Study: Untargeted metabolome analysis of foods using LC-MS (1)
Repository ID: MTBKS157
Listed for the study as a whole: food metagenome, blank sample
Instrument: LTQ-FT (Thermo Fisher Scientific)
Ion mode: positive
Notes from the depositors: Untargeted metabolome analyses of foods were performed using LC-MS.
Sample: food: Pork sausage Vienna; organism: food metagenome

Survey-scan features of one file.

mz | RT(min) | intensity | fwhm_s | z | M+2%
1219.602 | 94.59 | 4.4e4 | 22 | 1 | 37
1120.604 | 94.59 | 4.2e4 | 32 | - | -
1127.633 | 94.59 | 3.7e4 | 34 | - | -
561.193 | 94.59 | 3.7e4 | 36 | - | -
718.480 | 94.59 | 2.6e4 | 24 | - | -
283.261 | 94.59 | 2.2e4 | 40 | - | -
710.413 | 94.59 | 2.0e4 | 15 | 1 | -
559.447 | 94.59 | 2.0e4 | 34 | - | -
613.784 | 94.59 | 2.0e4 | 29 | - | -
1241.583 | 94.59 | 2.0e4 | 24 | 1 | -
343.712 | 94.59 | 1.9e4 | 9 | - | -
480.489 | 94.59 | 1.7e4 | 32 | - | -
745.535 | 94.59 | 1.5e4 | 29 | - | -
709.420 | 94.62 | 7.2e4 | 19 | 1 | 7
687.458 | 94.62 | 4.6e4 | 17 | 1 | -
612.644 | 94.62 | 4.5e4 | 31 | - | -
747.084 | 94.62 | 4.4e4 | 34 | - | -
445.306 | 94.62 | 2.4e4 | 17 | - | -
366.204 | 94.62 | 2.3e4 | 10 | - | -
962.494 | 94.62 | 2.3e4 | 17 | 1 | -
841.121 | 94.62 | 2.1e4 | 34 | - | -
615.791 | 94.62 | 2.0e4 | 32 | - | -
518.088 | 94.62 | 2.0e4 | 32 | - | -
613.774 | 94.62 | 1.7e4 | 19 | - | -
480.168 | 94.62 | 1.5e4 | 31 | - | -
750.201 | 94.65 | 5.4e4 | 32 | - | -
517.715 | 94.65 | 5.0e4 | 32 | - | -
688.397 | 94.65 | 5.0e4 | 19 | 1 | -
673.218 | 94.65 | 3.9e4 | 31 | - | -
748.640 | 94.65 | 3.9e4 | 32 | - | -
345.214 | 94.65 | 3.7e4 | 19 | - | -
610.563 | 94.65 | 3.0e4 | 32 | - | -
518.835 | 94.65 | 2.4e4 | 29 | - | -
674.480 | 94.65 | 1.9e4 | 25 | - | -
564.718 | 94.65 | 1.7e4 | 31 | - | -
598.284 | 94.65 | 1.5e4 | 24 | - | -
561.631 | 94.65 | 1.5e4 | 31 | - | -
675.748 | 94.68 | 4.1e4 | 34 | - | -
1122.353 | 94.68 | 3.5e4 | 32 | - | -
1125.867 | 94.68 | 2.9e4 | 29 | - | -
687.385 | 94.68 | 2.2e4 | 19 | - | -
345.219 | 94.71 | 3.5e4 | 24 | - | -
327.271 | 94.71 | 2.4e4 | 15 | - | -
389.280 | 94.71 | 2.3e4 | 17 | - | -
520.713 | 94.71 | 1.8e4 | 34 | - | -
623.294 | 94.74 | 4.1e4 | 27 | - | -
613.689 | 94.74 | 2.8e4 | 32 | - | -
1353.993 | 94.74 | 2.1e4 | 31 | - | -
611.601 | 94.74 | 1.9e4 | 29 | - | -
1348.911 | 94.74 | 1.7e4 | 41 | - | -
394.580 | 94.74 | 1.6e4 | 15 | - | -
517.343 | 94.74 | 1.5e4 | 27 | - | -
1245.617 | 94.77 | 4.6e4 | 19 | 1 | 42
560.319 | 94.77 | 3.7e4 | 34 | - | -
479.848 | 94.77 | 2.0e4 | 31 | - | -
711.438 | 94.77 | 1.9e4 | 10 | 1 | -
751.770 | 94.77 | 1.9e4 | 34 | - | -
671.959 | 94.80 | 2.1e4 | 29 | - | -
1343.871 | 94.80 | 1.9e4 | 34 | - | -
613.794 | 94.80 | 1.8e4 | 32 | - | -
687.464 | 94.80 | 1.5e4 | 22 | - | -
520.338 | 94.82 | 1.9e4 | 38 | - | -
359.241 | 94.85 | 3.6e4 | 10 | - | -
624.297 | 94.85 | 1.8e4 | 36 | 1 | -
368.222 | 94.85 | 1.5e4 | 8 | - | -
654.354 | 94.88 | 7.8e4 | 22 | 1 | 11
327.271 | 95.02 | 2.5e4 | 23 | - | -
283.263 | 95.11 | 5.8e4 | 20 | - | -
603.293 | 95.14 | 2.8e4 | 33 | - | -
619.278 | 95.21 | 5.7e4 | 24 | - | -
301.274 | 95.30 | 8.4e4 | 31 | 1 | -
620.282 | 95.30 | 2.0e4 | 37 | 1 | -
1215.568 | 95.36 | 2.8e4 | 26 | 1 | 34
711.359 | 95.36 | 2.2e4 | 12 | - | -
283.263 | 95.39 | 8.5e4 | 26 | 1 | -
324.290 | 95.39 | 1.8e4 | 17 | 1 | -
597.280 | 95.45 | 7.1e4 | 29 | 1 | -
238.217 | 95.45 | 2.0e4 | 18 | 1 | -
412.306 | 95.50 | 3.6e4 | 22 | 1 | -
324.290 | 95.50 | 1.9e4 | 9 | 1 | -
370.238 | 95.54 | 4.4e4 | 18 | 1 | -
1197.617 | 95.76 | 4.6e4 | 15 | 1 | 43
631.278 | 95.88 | 1.5e4 | 22 | 1 | -
722.355 | 95.91 | 4.2e4 | 22 | 1 | 11
621.303 | 96.01 | 3.5e4 | 218 | 1 | -
301.274 | 96.04 | 2.6e4 | 17 | - | -
344.222 | 96.07 | 1.6e4 | 34 | - | -
283.263 | 96.10 | 7.3e4 | 20 | 1 | -
503.457 | 96.10 | 2.1e4 | 19 | 1 | -
324.290 | 96.10 | 1.8e4 | 22 | 1 | -
327.271 | 96.13 | 2.8e4 | 15 | - | -
1086.626 | 96.26 | 2.9e4 | 79 | 1 | -
932.655 | 96.26 | 2.5e4 | 58 | 1 | -
299.258 | 96.35 | 7.6e4 | 32 | 1 | -
931.652 | 96.35 | 5.1e4 | 58 | - | -
466.320 | 96.35 | 1.6e4 | 62 | 1 | -
619.278 | 96.38 | 2.0e4 | 40 | 1 | -
710.355 | 96.45 | 6.2e4 | 36 | - | -
327.271 | 96.45 | 3.3e4 | 19 | - | -
368.222 | 96.45 | 2.7e4 | 25 | 1 | -
603.293 | 96.48 | 3.6e4 | 188 | - | -
625.326 | 96.51 | 1.7e4 | 32 | - | -
711.359 | 96.61 | 2.7e4 | 38 | - | -
227.201 | 96.61 | 1.8e4 | 19 | 1 | -
360.253 | 96.67 | 2.6e4 | 20 | 1 | -
599.303 | 96.67 | 1.6e4 | 36 | 1 | -
645.294 | 96.70 | 2.0e4 | 24 | 1 | -
628.338 | 96.70 | 1.6e4 | 38 | 1 | -
736.371 | 96.73 | 6.8e4 | 22 | 1 | 9
654.354 | 96.73 | 2.1e4 | 22 | 1 | -
623.294 | 96.73 | 1.7e4 | 22 | 1 | -
1088.634 | 96.79 | 1.7e4 | 28 | 1 | 25
929.636 | 96.82 | 1.7e4 | 70 | 1 | -
403.233 | 96.89 | 1.7e4 | 21 | 1 | -
464.313 | 97.05 | 6.2e4 | 94 | 1 | 11
613.327 | 97.05 | 2.3e4 | 19 | 1 | -
629.359 | 97.31 | 2.4e4 | 23 | - | -
625.327 | 97.34 | 4.6e4 | 21 | 1 | 10
327.271 | 97.40 | 4.5e4 | 68 | 1 | 10
299.258 | 97.43 | 2.3e4 | 10 | 1 | -
736.370 | 97.59 | 6.4e4 | 22 | 1 | 5
645.294 | 97.59 | 3.2e4 | 20 | 1 | 7
299.258 | 97.59 | 2.9e4 | 13 | 1 | -
262.216 | 97.68 | 2.3e4 | 11 | 1 | -
573.296 | 97.71 | 4.2e4 | 22 | 1 | 8
506.254 | 97.71 | 3.8e4 | 20 | 1 | 6
602.286 | 97.71 | 3.2e4 | 18 | - | -
520.269 | 97.74 | 7.1e4 | 20 | 1 | 6
489.227 | 97.74 | 3.9e4 | 20 | 1 | -
262.216 | 97.77 | 2.3e4 | 18 | 1 | -
559.280 | 97.77 | 1.8e4 | 18 | 1 | -
327.271 | 97.80 | 2.9e4 | 43 | - | -
251.219 | 97.80 | 2.4e4 | 27 | - | -
499.426 | 97.95 | 3.8e4 | 20 | 1 | -
324.290 | 98.19 | 2.2e4 | 24 | - | -
536.467 | 98.22 | 2.4e4 | 38 | 1 | -
278.248 | 98.25 | 2.1e4 | 20 | 1 | -
278.248 | 98.35 | 2.0e4 | 18 | 1 | -
370.237 | 98.56 | 1.8e4 | 11 | 1 | -
327.271 | 98.56 | 1.7e4 | 7 | - | -
626.321 | 98.59 | 1.5e4 | 31 | - | -
624.297 | 98.68 | 3.6e4 | 30 | 1 | -
623.329 | 98.68 | 1.8e4 | 28 | 1 | -
849.445 | 98.71 | 1.7e4 | 22 | 1 | 21
370.238 | 98.74 | 3.8e4 | 26 | 1 | -
643.588 | 98.77 | 1.6e4 | 68 | 1 | -
1245.618 | 98.81 | 2.9e4 | 19 | 1 | 38
661.268 | 98.81 | 2.2e4 | 30 | 1 | -
253.216 | 98.81 | 1.7e4 | 22 | 1 | -
1267.600 | 98.84 | 7.9e4 | 20 | 1 | 34
654.354 | 98.87 | 2.6e4 | 22 | 1 | -
600.469 | 98.93 | 1.7e4 | 26 | 1 | -
603.293 | 98.93 | 1.6e4 | 74 | - | -
358.238 | 98.96 | 3.6e4 | 24 | 1 | -
266.248 | 98.99 | 1.5e4 | 20 | 1 | -
327.271 | 99.14 | 1.5e4 | 35 | 1 | -
556.442 | 99.17 | 2.0e4 | 15 | - | -
386.260 | 99.23 | 4.7e4 | 9 | - | -
385.251 | 99.29 | 2.0e4 | 23 | - | -
497.312 | 99.32 | 4.5e4 | 23 | 1 | -
384.244 | 99.32 | 3.5e4 | 19 | 1 | 26
384.237 | 99.32 | 2.5e4 | 11 | 1 | -
556.442 | 99.32 | 2.4e4 | 10 | 1 | -
384.247 | 99.32 | 2.3e4 | 24 | 1 | -
789.482 | 99.32 | 2.0e4 | 15 | 1 | -
767.470 | 99.35 | 2.9e4 | 15 | 1 | -
415.295 | 99.35 | 1.6e4 | 10 | 1 | -
649.559 | 99.38 | 1.9e4 | 24 | 1 | -
446.326 | 99.40 | 3.1e4 | 20 | 1 | -
464.352 | 99.43 | 1.7e4 | 30 | - | -
753.484 | 99.51 | 5.4e4 | 17 | 1 | 13
512.416 | 99.51 | 2.3e4 | 25 | 1 | -
439.301 | 99.57 | 1.6e4 | 57 | - | -
452.243 | 99.79 | 4.3e4 | 20 | 1 | -
483.297 | 99.79 | 3.6e4 | 26 | 1 | -
483.285 | 99.79 | 1.5e4 | 20 | 1 | -
732.374 | 99.91 | 6.5e4 | 26 | 1 | 9
468.389 | 99.91 | 2.0e4 | 24 | - | -
737.330 | 99.94 | 6.5e4 | 27 | 1 | 12
451.363 | 99.94 | 1.4e4 | 24 | - | -
885.791 | 100.03 | 6.6e4 | 17 | 1 | 18
623.312 | 100.06 | 4.6e4 | 24 | 1 | 12
286.143 | 100.06 | 1.9e4 | 17 | 1 | -
653.572 | 100.09 | 3.7e4 | 24 | 1 | 13
1250.148 | 100.09 | 2.6e4 | 18 | 1 | 62
643.588 | 100.12 | 7.5e4 | 24 | 1 | 9
569.265 | 100.12 | 3.9e4 | 7 | 1 | -
750.583 | 100.12 | 3.3e4 | 20 | 1 | 16
587.275 | 100.12 | 2.6e4 | 7 | - | -
951.842 | 100.12 | 2.4e4 | 22 | 1 | 25
494.254 | 100.15 | 2.1e4 | 11 | - | -
407.337 | 100.15 | 1.9e4 | 14 | 1 | -
426.288 | 100.15 | 1.5e4 | 32 | - | -
424.363 | 100.18 | 3.5e4 | 14 | 1 | -
438.379 | 100.18 | 2.8e4 | 13 | 1 | -
327.271 | 100.18 | 2.6e4 | 14 | 1 | -
363.310 | 100.18 | 1.9e4 | 9 | - | -
452.314 | 100.18 | 1.5e4 | 45 | 1 | -
625.327 | 100.22 | 2.7e4 | 14 | 1 | -
283.263 | 100.22 | 1.7e4 | 16 | - | -
